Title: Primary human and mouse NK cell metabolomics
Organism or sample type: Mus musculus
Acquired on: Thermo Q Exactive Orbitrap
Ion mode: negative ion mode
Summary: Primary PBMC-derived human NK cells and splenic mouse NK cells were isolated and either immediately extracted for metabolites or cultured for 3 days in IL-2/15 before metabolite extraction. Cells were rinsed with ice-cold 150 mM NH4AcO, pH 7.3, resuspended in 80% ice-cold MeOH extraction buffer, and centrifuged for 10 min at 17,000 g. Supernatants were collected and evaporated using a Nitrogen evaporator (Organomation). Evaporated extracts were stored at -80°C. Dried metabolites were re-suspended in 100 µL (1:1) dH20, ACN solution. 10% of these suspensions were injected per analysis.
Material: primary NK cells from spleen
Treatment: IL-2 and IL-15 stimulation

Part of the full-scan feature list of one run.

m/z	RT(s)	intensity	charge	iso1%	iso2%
94.980	1400	2.5e6	-	-	-
166.054	1400	1.8e6	-	-	-
172.957	1400	3.1e5	-	-	-
329.288	1400	2.2e5	1	19	-
133.065	1400	7.8e4	-	-	-
205.159	1400	3.9e4	-	-	-
87.008	1403	1.0e5	-	-	-
173.957	1403	3.8e4	-	-	-
135.944	1405	3.4e5	-	-	-
182.971	1405	4.9e4	-	-	-
101.060	1410	3.1e6	-	-	-
115.076	1410	3.5e5	-	-	-
182.955	1412	4.8e4	-	-	-
166.054	1414	2.1e6	-	-	-
194.905	1414	1.2e5	-	-	-
154.947	1417	6.7e4	-	-	-
87.044	1419	5.8e5	-	-	-
114.935	1419	4.1e4	-	-	-
182.955	1422	6.1e4	-	-	-
99.005	1432	4.0e6	-	-	-
94.980	1436	3.7e6	-	-	-
135.944	1436	8.3e5	-	-	-
232.925	1436	6.7e4	-	-	-
143.107	1439	4.9e5	-	-	-
272.884	1439	4.3e4	-	-	-
166.054	1444	2.7e6	-	-	-
94.980	1446	3.9e6	-	-	-
99.005	1446	3.9e6	-	-	-
136.942	1446	1.8e5	-	-	-
142.995	1449	1.3e6	-	-	-
101.060	1456	4.1e6	-	-	-
84.008	1459	6.0e5	-	-	-
143.107	1459	5.1e5	-	-	-
114.935	1459	8.7e4	-	-	-
166.054	1461	2.9e6	-	-	-
135.944	1461	1.1e6	-	-	-
281.249	1461	1.6e5	1	21	-
182.955	1461	6.9e4	-	-	-
142.923	1461	4.4e4	-	-	-
89.023	1463	6.2e5	-	-	-
143.107	1468	5.4e5	-	-	-
145.934	1468	4.9e4	-	-	-
155.996	1468	3.9e4	-	-	-
283.265	1470	1.4e6	1	20	-
255.233	1473	2.9e6	1	16	-
87.044	1473	7.7e5	-	-	-
94.980	1478	3.9e6	-	-	-
253.217	1478	4.8e4	-	-	-
297.244	1478	4.6e4	-	-	-
111.019	1480	2.6e5	-	-	-
182.972	1480	6.9e4	-	-	-
143.935	1483	5.4e4	-	-	-
641.573	1483	5.1e4	1	46	-
257.240	1483	5.0e4	-	-	-
101.060	1485	4.5e6	-	-	-
499.118	1485	3.9e4	-	-	-
87.044	1490	7.8e5	-	-	-
91.021	1490	3.5e5	-	-	-
182.957	1490	6.2e4	-	-	-
142.995	1492	1.2e6	-	-	-
143.107	1492	5.3e5	-	-	-
248.973	1495	2.4e6	1	2	-
198.954	1499	5.8e4	-	-	-
210.000	1499	5.5e4	-	-	-
136.948	1499	3.8e4	-	-	-
89.023	1502	6.3e5	-	-	-
419.011	1502	6.3e4	1	32	38
209.002	1504	1.2e5	2	32	-
166.054	1509	3.2e6	-	-	-
101.060	1511	4.2e6	-	-	-
336.899	1511	6.6e4	-	-	-
142.995	1514	1.2e6	-	-	-
101.060	1519	4.3e6	-	-	-
182.956	1519	7.1e4	-	-	-
99.005	1521	4.0e6	-	-	-
143.107	1521	5.1e5	-	-	-
114.935	1521	2.5e5	-	-	-
87.008	1521	2.3e5	-	-	-
116.934	1526	1.1e5	-	-	-
143.034	1528	1.5e5	-	-	-
87.044	1535	7.3e5	-	-	-
101.060	1540	4.2e6	-	-	-
143.107	1543	5.3e5	-	-	-
111.019	1550	2.9e5	-	-	-
99.005	1555	3.9e6	-	-	-
84.008	1564	6.5e5	-	-	-
99.005	1581	4.0e6	-	-	-
114.935	1581	2.2e5	-	-	-
182.972	1581	6.7e4	-	-	-
101.060	1584	4.0e6	-	-	-
142.995	1584	1.3e6	-	-	-
84.008	1584	6.1e5	-	-	-
84.008	1596	6.0e5	-	-	-
122.993	1601	8.5e5	-	-	-
99.005	1608	4.1e6	-	-	-
142.995	1608	1.3e6	-	-	-
182.955	1610	7.2e4	-	-	-
143.107	1617	4.4e5	-	-	-
99.005	1627	3.8e6	-	-	-
84.008	1627	6.1e5	-	-	-
94.980	1629	2.4e6	-	-	-
143.107	1629	4.6e5	-	-	-
91.021	1641	3.2e5	-	-	-
182.972	1641	7.7e4	-	-	-
143.107	1644	4.4e5	-	-	-
142.995	1649	1.3e6	-	-	-
99.005	1663	3.7e6	-	-	-
84.008	1668	6.7e5	-	-	-
99.005	1670	4.1e6	-	-	-
